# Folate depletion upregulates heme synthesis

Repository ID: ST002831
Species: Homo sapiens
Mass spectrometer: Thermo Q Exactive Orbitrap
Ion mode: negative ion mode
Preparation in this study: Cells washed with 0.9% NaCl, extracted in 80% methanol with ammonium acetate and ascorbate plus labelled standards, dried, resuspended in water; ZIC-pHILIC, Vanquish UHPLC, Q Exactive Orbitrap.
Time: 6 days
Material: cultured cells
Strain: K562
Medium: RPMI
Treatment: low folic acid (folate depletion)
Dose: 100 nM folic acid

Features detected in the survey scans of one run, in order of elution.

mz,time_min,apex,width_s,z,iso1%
274.020,9.05,2.8e5,10,-,-
287.052,9.05,2.7e5,12,1,5
172.025,9.05,2.7e5,15,-,-
159.030,9.05,2.7e5,19,-,-
378.067,9.05,2.3e5,20,-,-
119.035,9.05,2.3e5,22,-,-
275.053,9.05,2.2e5,8,-,-
283.029,9.05,2.2e5,11,-,-
547.168,9.05,2.0e5,8,1,14
246.062,9.05,2.0e5,15,-,-
502.146,9.05,2.0e5,11,-,-
351.057,9.05,1.9e5,10,-,-
204.051,9.05,1.3e5,17,-,-
504.145,9.05,1.3e5,12,1,26
255.062,9.05,1.3e5,12,-,-
95.014,9.05,1.2e5,32,-,-
325.068,9.05,1.2e5,12,-,-
417.068,9.05,1.2e5,11,-,-
238.035,9.05,1.2e5,16,-,-
112.004,9.05,1.1e5,19,-,-
235.046,9.05,1.1e5,30,-,-
141.019,9.05,1.1e5,13,-,-
298.020,9.05,1.1e5,18,-,-
375.114,9.05,1.1e5,10,-,-
149.045,9.05,1.0e5,17,-,-
293.069,9.05,1.0e5,19,-,-
240.051,9.05,9.8e4,13,-,-
341.090,9.05,9.8e4,13,-,-
303.036,9.05,9.5e4,21,-,-
309.046,9.05,9.4e4,23,-,-
87.045,9.05,9.4e4,43,-,-
360.056,9.05,9.1e4,15,-,-
158.534,9.05,9.0e4,13,-,-
127.040,9.05,7.6e4,9,-,-
348.057,9.07,4.1e5,29,-,-
249.061,9.07,2.9e5,19,-,-
237.124,9.07,1.5e5,36,-,-
684.087,9.07,1.2e5,10,1,20
386.073,9.07,1.2e5,11,-,-
396.079,9.07,1.2e5,15,-,-
235.057,9.07,1.1e5,11,-,-
562.036,9.07,1.1e5,9,-,-
165.019,9.09,6.5e5,19,1,10
121.029,9.09,4.5e5,22,-,-
197.009,9.09,4.1e5,43,-,-
336.057,9.09,3.4e5,11,-,-
362.073,9.09,3.0e5,12,-,-
248.041,9.09,3.0e5,13,-,-
250.057,9.09,2.9e5,9,-,-
290.052,9.09,2.8e5,12,-,-
256.046,9.09,2.5e5,13,-,-
407.094,9.09,2.3e5,15,-,-
373.053,9.09,2.2e5,22,-,-
216.051,9.09,2.2e5,17,-,-
306.047,9.09,2.0e5,12,-,-
427.126,9.09,1.7e5,9,1,7
842.170,9.09,1.7e5,9,-,-
257.030,9.09,1.6e5,11,-,-
135.036,9.09,1.5e5,9,-,-
144.030,9.09,1.5e5,22,-,-
241.012,9.09,1.4e5,10,-,-
220.179,9.09,1.4e5,25,-,-
247.046,9.09,1.2e5,24,-,-
115.004,9.09,1.1e5,15,-,-
239.065,9.09,1.1e5,8,-,-
261.025,9.09,1.0e5,15,-,-
286.057,9.09,1.0e5,18,-,-
172.958,9.09,9.8e4,13,-,-
266.088,9.09,9.4e4,11,-,-
231.098,9.09,9.3e4,10,-,-
231.014,9.09,8.5e4,11,-,-
133.014,9.09,7.8e4,24,-,-
277.037,9.09,7.4e4,13,-,-
304.067,9.11,6.7e5,14,1,12
303.083,9.11,2.0e5,13,-,-
276.036,9.11,1.3e5,18,-,-
427.100,9.11,1.3e5,9,1,17
257.041,9.11,1.2e5,17,-,-
295.067,9.11,7.7e4,9,-,-
312.036,9.11,7.4e4,26,-,-
383.100,9.13,7.1e5,9,1,14
171.030,9.13,2.3e5,13,-,-
126.020,9.13,2.1e5,13,-,-
218.067,9.13,1.9e5,13,-,-
73.569,9.13,1.5e5,15,-,-
186.041,9.13,1.5e5,15,-,-
341.063,9.13,1.5e5,9,-,-
168.030,9.13,1.3e5,19,-,-
176.056,9.13,1.3e5,13,-,-
100.040,9.13,1.3e5,15,-,-
73.568,9.13,1.2e5,15,-,-
247.093,9.13,1.1e5,10,-,-
385.147,9.13,1.1e5,6,-,-
314.052,9.13,1.0e5,27,-,-
335.095,9.13,9.0e4,7,-,-
339.092,9.13,8.4e4,9,-,-
102.056,9.13,7.5e4,11,-,-
276.072,9.13,7.5e4,19,-,-
382.104,9.15,1.9e5,10,-,-
321.064,9.15,9.1e4,12,-,-
